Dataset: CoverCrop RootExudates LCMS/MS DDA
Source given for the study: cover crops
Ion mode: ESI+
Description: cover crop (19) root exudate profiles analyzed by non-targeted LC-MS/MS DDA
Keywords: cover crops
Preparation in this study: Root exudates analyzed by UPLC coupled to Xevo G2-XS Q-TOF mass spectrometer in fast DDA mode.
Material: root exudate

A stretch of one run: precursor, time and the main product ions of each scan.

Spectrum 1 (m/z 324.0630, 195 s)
Major (over 15%) | 162.0383 193.0492 108.0792
Minor (up to 15%) | 222.1546 107.0758 128.0470 118.0638 264.1605 209.1493 221.0479

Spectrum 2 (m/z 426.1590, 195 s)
Major (over 15%) | 114.0557 174.0764 91.0568 204.1023 143.1260
Minor (up to 15%) | 172.0619 127.0405 128.0721 175.1228 300.1112

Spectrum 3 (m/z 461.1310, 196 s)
Major (over 15%) | 146.0615 108.0459 126.0559
Minor (up to 15%) | 174.0506 192.0654 174.0595 109.0507 147.0652 174.0691 215.1398

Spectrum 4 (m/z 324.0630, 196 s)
Major (over 15%) | 162.0388 193.0514 108.0866 108.0785 264.1701
Minor (up to 15%) | 208.1318 163.0438 128.0473 85.0300 222.1528

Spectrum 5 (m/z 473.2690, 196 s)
Major (over 15%) | 245.1875 86.0975 169.0878 229.1228
Minor (up to 15%) | 132.0995 132.1103 207.0660 227.1711 246.1994 97.0276

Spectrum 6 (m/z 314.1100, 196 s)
Major (over 15%) | 147.0447 122.0981 151.0403
Minor (up to 15%) | 299.1566 151.0476 175.0404 250.1162 148.0497 128.0692 84.0461

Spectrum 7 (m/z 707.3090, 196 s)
Major (over 15%) | 479.2119 251.1003 480.2168
Minor (up to 15%) | 383.1107 252.1107

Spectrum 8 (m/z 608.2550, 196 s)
Major (over 15%) | 251.0930 221.0812 549.1992 221.0903
Minor (up to 15%) | 550.2030 222.0942 309.1499 160.0774 308.1024 310.1650

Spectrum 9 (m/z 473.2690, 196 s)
Major (over 15%) | 245.1848 86.0950 169.0870 86.1015 229.1197
Minor (up to 15%) | 246.1841 145.0657 320.0863 253.1241 244.1000

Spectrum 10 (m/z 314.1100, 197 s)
Major (over 15%) | 122.0959 147.0454 250.1012 299.1554 110.0829 237.1655
Minor (up to 15%) | 112.1144 70.0658 151.0365 296.2805

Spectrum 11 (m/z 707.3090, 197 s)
Major (over 15%) | 251.1010 479.2108
Minor (up to 15%) | 480.2167 252.1020 383.1104

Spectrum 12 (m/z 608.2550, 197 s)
Major (over 15%) | 251.0934 221.0837
Minor (up to 15%) | 550.2137 608.2539 175.1203 549.1816 549.2067 260.1175 319.1389 129.0984
